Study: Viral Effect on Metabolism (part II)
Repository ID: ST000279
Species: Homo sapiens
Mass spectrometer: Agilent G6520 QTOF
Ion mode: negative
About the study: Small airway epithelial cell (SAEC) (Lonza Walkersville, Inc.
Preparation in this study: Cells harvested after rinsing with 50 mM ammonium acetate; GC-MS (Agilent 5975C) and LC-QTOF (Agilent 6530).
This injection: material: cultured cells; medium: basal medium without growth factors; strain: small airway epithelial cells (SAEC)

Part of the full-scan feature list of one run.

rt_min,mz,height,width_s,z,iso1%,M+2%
30.57,417.264,1.3e3,77,-,-,-
30.57,138.940,1.3e3,149,-,-,-
30.59,263.101,1.7e3,14,-,-,-
30.59,297.153,1.4e3,18,-,-,-
30.59,254.071,1.2e3,9,-,-,-
30.62,301.072,1.1e3,18,-,-,-
30.64,289.119,1.4e3,34,-,-,-
30.66,365.251,1.4e3,11,-,-,-
30.66,366.106,1.2e3,7,-,-,-
30.67,194.057,2.0e3,132,-,-,-
30.69,463.288,1.5e3,44,-,-,-
30.69,276.050,1.3e3,39,-,-,-
30.69,474.278,1.2e3,9,-,-,-
30.69,565.325,1.1e3,17,-,-,-
30.71,267.146,1.7e3,85,-,-,-
30.71,287.043,1.4e3,18,-,-,-
30.71,480.970,1.3e3,144,-,-,-
30.72,391.241,1.4e3,15,-,-,-
30.72,210.921,1.3e3,19,-,-,-
30.74,609.359,1.5e3,52,-,-,-
30.76,377.190,1.6e3,51,-,-,-
30.76,234.049,1.2e3,20,-,-,-
30.77,476.307,1.1e3,19,-,-,-
30.81,261.127,1.5e3,73,-,-,-
30.82,365.244,1.4e3,7,-,-,-
30.82,316.064,1.3e3,111,-,-,-
30.82,347.206,1.3e3,5,-,-,-
30.86,446.269,1.4e3,14,-,-,-
30.86,372.112,1.3e3,102,-,-,-
30.87,307.013,2.2e3,35,-,-,-
30.87,234.052,1.3e3,10,-,-,-
30.89,221.035,1.9e3,8,-,-,-
30.92,194.987,1.6e3,40,-,-,-
30.92,445.263,1.1e3,7,-,-,-
30.94,366.105,1.3e3,8,-,-,-
30.94,183.006,1.2e3,12,-,-,-
30.94,460.289,1.2e3,24,-,-,-
30.96,449.282,1.6e3,4,1,43,-
30.96,287.047,1.4e3,16,-,-,-
30.96,301.074,1.2e3,14,-,-,-
30.97,455.118,1.1e3,12,-,-,-
30.99,383.120,2.3e3,71,-,-,-
30.99,254.075,1.4e3,54,-,-,-
30.99,435.270,1.4e3,19,-,-,-
30.99,210.921,1.3e3,16,-,-,-
31.01,195.043,1.6e3,13,-,-,-
31.01,489.296,1.3e3,9,-,-,-
31.04,391.236,1.5e3,8,-,-,-
31.06,276.050,1.4e3,67,-,-,-
31.06,446.272,1.4e3,30,-,-,-
31.07,388.133,1.5e3,71,-,-,-
31.09,234.052,1.4e3,19,-,-,-
31.09,326.022,1.2e3,36,-,-,-
31.09,347.089,1.1e3,13,-,-,-
31.11,391.244,1.3e3,7,-,-,-
31.14,474.281,1.2e3,6,-,-,-
31.14,119.136,1.2e3,16,-,-,-
31.14,435.266,1.2e3,11,-,-,-
31.14,487.285,1.1e3,36,-,-,-
31.16,277.055,1.4e3,31,-,-,-
31.17,277.056,1.7e3,49,-,-,-
31.19,475.300,1.7e3,21,-,-,-
31.21,255.026,1.9e3,37,-,-,-
31.21,304.170,1.5e3,72,-,-,-
31.21,289.119,1.2e3,10,-,-,-
31.22,311.170,1.7e3,22,-,-,-
31.24,461.295,1.7e3,9,-,-,-
31.24,339.200,1.3e3,13,-,-,-
31.26,449.285,1.6e3,26,-,-,-
31.26,591.338,1.4e3,43,-,-,-
31.26,116.999,1.2e3,8,-,-,-
31.27,345.001,1.7e3,15,-,-,-
31.29,377.188,1.3e3,30,-,-,-
31.29,474.280,1.2e3,13,-,-,-
31.31,341.029,2.1e3,210,-,-,-
31.31,435.271,1.4e3,18,-,-,-
31.32,307.013,2.3e3,73,-,-,-
31.32,365.254,1.4e3,9,-,-,-
31.32,423.096,1.3e3,102,-,-,-
31.36,250.031,1.1e3,9,-,-,-
31.39,390.249,1.7e3,65,-,-,-
31.39,443.089,1.6e3,20,-,-,-
31.39,462.279,1.3e3,60,-,-,-
31.39,315.252,1.2e3,51,-,-,-
31.41,221.035,1.8e3,8,-,-,-
31.41,195.040,1.7e3,18,-,-,-
31.44,430.974,1.6e3,152,-,-,-
31.46,609.356,1.3e3,13,-,-,-
31.47,311.167,1.6e3,8,-,-,-
31.47,463.279,1.3e3,17,-,-,-
31.49,365.245,1.3e3,8,-,-,-
31.49,441.109,1.3e3,30,-,-,-
31.51,286.913,1.6e3,84,-,-,-
31.52,316.062,1.2e3,30,-,-,-
31.54,311.170,1.8e3,27,-,-,-
31.54,287.046,1.4e3,32,-,-,-
31.54,367.074,1.2e3,8,-,-,-
31.54,489.302,1.1e3,12,-,-,-
31.56,132.012,1.2e3,9,-,-,-
31.57,221.030,2.3e3,66,-,-,-
